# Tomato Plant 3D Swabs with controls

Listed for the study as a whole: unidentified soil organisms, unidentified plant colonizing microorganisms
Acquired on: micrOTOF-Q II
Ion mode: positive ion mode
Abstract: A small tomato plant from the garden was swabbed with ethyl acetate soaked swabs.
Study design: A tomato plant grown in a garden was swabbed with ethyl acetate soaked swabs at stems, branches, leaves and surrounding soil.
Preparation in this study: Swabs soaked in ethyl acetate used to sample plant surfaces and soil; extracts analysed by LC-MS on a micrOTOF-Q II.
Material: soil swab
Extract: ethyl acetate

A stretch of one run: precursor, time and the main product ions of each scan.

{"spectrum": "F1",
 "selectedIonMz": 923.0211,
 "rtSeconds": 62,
 "masses": [789.9879, 677.9793, 453.9486, 321.9381, 451.9480, 565.9648, 791.0032, 545.9609, 433.9449, 657.9810, 563.9570, 757.5965, 247.9364, 341.9452],
 "heights": [1000, 585, 502, 488, 395, 361, 294, 261, 244, 194, 164, 154, 137, 137]}

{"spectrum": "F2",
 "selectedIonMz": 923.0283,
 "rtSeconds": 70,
 "masses": [677.9738, 789.9895, 565.9615, 321.9292, 545.9614, 250.9136, 678.9850, 452.9464, 453.9523, 341.9404, 348.9667, 543.9706, 319.9235, 433.9413],
 "heights": [1000, 867, 473, 388, 258, 238, 210, 198, 187, 170, 164, 164, 159, 159]}

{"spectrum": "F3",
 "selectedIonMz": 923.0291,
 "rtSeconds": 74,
 "masses": [789.9905, 677.9742, 321.9336, 565.9620, 545.9512, 657.9527, 453.9489, 678.9656, 655.9690, 791.0000, 319.9386, 451.9524, 675.9707, 433.9403],
 "heights": [1000, 701, 441, 287, 266, 261, 254, 226, 190, 175, 170, 167, 152, 142]}

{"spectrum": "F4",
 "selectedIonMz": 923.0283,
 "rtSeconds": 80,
 "masses": [923.0173, 789.9934, 677.9824, 565.9713, 321.9280, 250.9139, 433.9506, 453.9556, 566.9678, 790.9976, 339.9404, 678.9855, 563.9677, 655.9806],
 "heights": [1000, 623, 528, 353, 242, 193, 193, 169, 151, 150, 138, 138, 107, 104]}

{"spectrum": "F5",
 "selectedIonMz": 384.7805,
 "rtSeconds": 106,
 "masses": [334.7312, 202.1094, 285.1850, 284.1854, 234.1769, 302.1981, 335.2303, 145.0495, 345.2384, 331.2199, 123.1202, 203.1111, 245.1473, 314.7112],
 "heights": [1000, 569, 463, 356, 346, 306, 187, 175, 151, 147, 135, 135, 131, 131]}

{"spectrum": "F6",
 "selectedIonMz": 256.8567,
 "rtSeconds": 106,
 "masses": [202.1109, 145.0496, 143.0949, 245.1529, 123.1190, 162.0770, 193.1441, 203.1178, 227.1363, 128.1045, 169.0283, 214.9630, 252.9506, 184.1638],
 "heights": [1000, 439, 238, 212, 210, 171, 126, 121, 110, 94, 82, 79, 70, 68]}

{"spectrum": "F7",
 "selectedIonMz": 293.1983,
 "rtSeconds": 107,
 "masses": [202.1077, 193.1386, 145.0493, 284.1891, 123.1156, 253.9210, 228.1289, 203.1108],
 "heights": [1000, 347, 332, 171, 156, 71, 64, 57]}

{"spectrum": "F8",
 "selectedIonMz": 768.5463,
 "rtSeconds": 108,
 "masses": [768.5384, 385.2715, 386.2784, 585.3774, 467.3529, 123.1183, 302.1963, 468.3408, 184.1733, 554.0192, 284.1950, 324.2219, 489.4615, 490.8304],
 "heights": [1000, 552, 211, 208, 179, 176, 149, 117, 94, 89, 80, 80, 73, 71]}

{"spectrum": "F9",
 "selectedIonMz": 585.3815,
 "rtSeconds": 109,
 "masses": [202.1076, 385.2667, 284.1931, 386.2694, 402.2104, 163.1059, 467.3543, 481.8058, 302.1902, 485.3624, 324.2271, 524.3116],
 "heights": [1000, 956, 495, 478, 434, 264, 231, 214, 203, 170, 165, 159]}

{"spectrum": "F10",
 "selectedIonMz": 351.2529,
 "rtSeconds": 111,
 "masses": [202.1082, 193.1385, 123.1183, 284.1871, 302.1997, 324.2188, 345.2351, 334.7281, 145.0487, 234.1788, 285.1872, 335.2254, 304.2006, 128.1030],
 "heights": [1000, 735, 553, 461, 424, 412, 284, 265, 251, 237, 234, 214, 179, 158]}

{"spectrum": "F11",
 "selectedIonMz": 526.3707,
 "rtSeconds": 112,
 "masses": [485.2771, 375.7634, 202.1109, 385.2663, 376.2662, 334.7332, 390.8158, 335.3646, 496.8354, 376.7800, 359.8622, 408.2319, 427.3971, 184.1791],
 "heights": [1000, 715, 510, 483, 430, 384, 338, 324, 298, 291, 278, 271, 271, 265]}

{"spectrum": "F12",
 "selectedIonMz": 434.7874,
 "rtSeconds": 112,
 "masses": [334.7306, 202.1105, 335.2302, 284.1823, 234.1761, 206.1490, 184.1362, 324.2170, 385.2796, 124.1199, 145.0514, 128.1096, 243.1483, 386.2719],
 "heights": [1000, 686, 415, 298, 205, 140, 137, 126, 119, 94, 90, 89, 77, 77]}
